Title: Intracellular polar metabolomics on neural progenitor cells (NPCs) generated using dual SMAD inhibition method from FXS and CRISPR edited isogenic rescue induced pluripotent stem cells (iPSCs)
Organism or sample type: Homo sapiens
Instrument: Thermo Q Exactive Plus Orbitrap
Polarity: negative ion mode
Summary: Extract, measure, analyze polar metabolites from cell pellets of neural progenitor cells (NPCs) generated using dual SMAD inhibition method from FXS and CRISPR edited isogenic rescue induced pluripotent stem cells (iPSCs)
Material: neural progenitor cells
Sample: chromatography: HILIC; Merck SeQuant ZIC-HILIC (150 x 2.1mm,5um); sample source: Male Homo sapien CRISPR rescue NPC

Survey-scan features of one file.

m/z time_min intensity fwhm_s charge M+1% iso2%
314.958 10.58 1.0e5 14 - - -
218.012 10.58 9.7e4 9 - - -
236.980 10.61 9.5e4 14 - - -
411.947 10.61 9.7e4 16 - - -
323.929 10.61 9.1e4 11 1 20 -
134.035 10.63 9.1e5 7 - - -
159.067 10.63 7.7e5 7 - - -
90.008 10.63 7.1e5 7 - - -
148.963 10.63 7.1e5 9 - - -
108.019 10.63 6.0e5 6 - - -
150.066 10.63 6.0e5 7 - - -
81.044 10.63 5.6e5 21 - - -
124.050 10.63 5.2e5 6 - - -
172.062 10.63 4.8e5 6 - - -
198.078 10.63 4.3e5 7 - - -
144.056 10.63 4.0e5 4 - - -
119.024 10.63 3.8e5 6 - - -
173.046 10.63 3.8e5 6 - - -
146.035 10.63 3.6e5 6 - - -
133.040 10.63 3.4e5 6 - - -
146.071 10.63 3.2e5 7 - - -
208.934 10.63 3.0e5 24 - - -
210.078 10.63 2.9e5 17 - - -
123.019 10.63 2.8e5 6 - - -
150.030 10.63 2.5e5 7 - - -
201.077 10.63 2.4e5 6 - - -
225.089 10.63 2.3e5 10 - - -
108.055 10.63 2.2e5 6 - - -
211.073 10.63 1.8e5 7 - - -
140.045 10.63 1.4e5 7 - - -
213.078 10.63 1.4e5 14 - - -
135.011 10.63 1.2e5 57 - - -
149.035 10.63 1.2e5 9 - - -
253.084 10.63 1.1e5 4 - - -
170.046 10.63 1.0e5 7 - - -
165.018 10.63 9.6e4 37 - - -
117.054 10.63 9.1e4 14 - - -
136.050 10.66 8.6e5 6 - - -
175.062 10.66 5.7e5 6 - - -
156.935 10.66 5.5e5 14 - - -
82.040 10.66 5.2e5 11 - - -
147.067 10.66 5.1e5 6 - - -
110.035 10.66 4.8e5 7 - - -
162.066 10.66 4.2e5 6 - - -
94.003 10.66 3.2e5 4 - - -
99.019 10.66 3.1e5 11 - - -
164.046 10.66 2.9e5 6 - - -
177.077 10.66 2.9e5 7 - - -
158.046 10.66 2.6e5 6 - - -
138.066 10.66 2.6e5 6 - - -
152.045 10.66 2.4e5 6 - - -
188.057 10.66 2.0e5 14 - - -
166.061 10.66 1.9e5 4 - - -
200.094 10.66 1.8e5 6 - - -
203.056 10.66 1.8e5 16 - - -
116.927 10.66 1.7e5 39 - - -
189.040 10.66 1.3e5 7 - - -
230.104 10.66 1.3e5 6 - - -
244.084 10.66 1.3e5 6 - - -
228.921 10.66 1.2e5 10 - - -
165.077 10.66 1.2e5 10 - - -
178.072 10.66 1.0e5 11 - - -
245.951 10.66 9.6e4 10 - - -
174.041 10.66 9.5e4 6 - - -
228.051 10.68 4.8e5 10 1 9 -
173.957 10.68 3.4e5 29 - - -
288.950 10.68 2.7e5 9 - - -
400.907 10.68 2.4e5 10 - - -
262.953 10.68 1.5e5 5 - - -
318.094 10.68 1.3e5 13 - - -
287.953 10.68 8.8e4 10 - - -
246.062 10.70 8.6e5 10 1 10 -
340.931 10.70 2.7e5 11 1 23 8
134.051 10.70 2.6e5 21 - - -
192.087 10.70 2.6e5 32 - - -
588.076 10.71 2.6e5 11 1 20 5
95.979 10.73 9.1e5 11 - - -
275.089 10.73 5.1e5 10 1 13 -
194.905 10.73 3.3e5 50 - - -
184.958 10.73 8.9e4 6 - - -
370.869 10.73 8.3e4 23 1 19 -
129.031 10.75 8.2e5 17 - - -
139.006 10.75 2.9e5 67 - - -
134.041 10.75 2.6e5 19 - - -
292.892 10.75 2.5e5 22 - - -
633.129 10.75 1.4e5 11 1 26 -
89.013 10.75 1.4e5 14 - - -
210.931 10.75 1.3e5 24 - - -
140.071 10.75 1.3e5 43 - - -
310.902 10.75 1.3e5 24 - - -
304.079 10.75 1.0e5 7 - - -
139.937 10.75 9.0e4 10 - - -
231.051 10.76 1.3e5 10 - - -
305.069 10.78 7.1e5 11 2 24 -
406.903 10.78 3.6e5 29 1 24 -
484.880 10.78 1.1e5 14 - - -
667.065 10.78 9.8e4 15 1 59 60
134.096 10.78 9.0e4 30 - - -
340.203 10.78 8.7e4 32 - - -
218.068 10.78 8.3e4 6 - - -
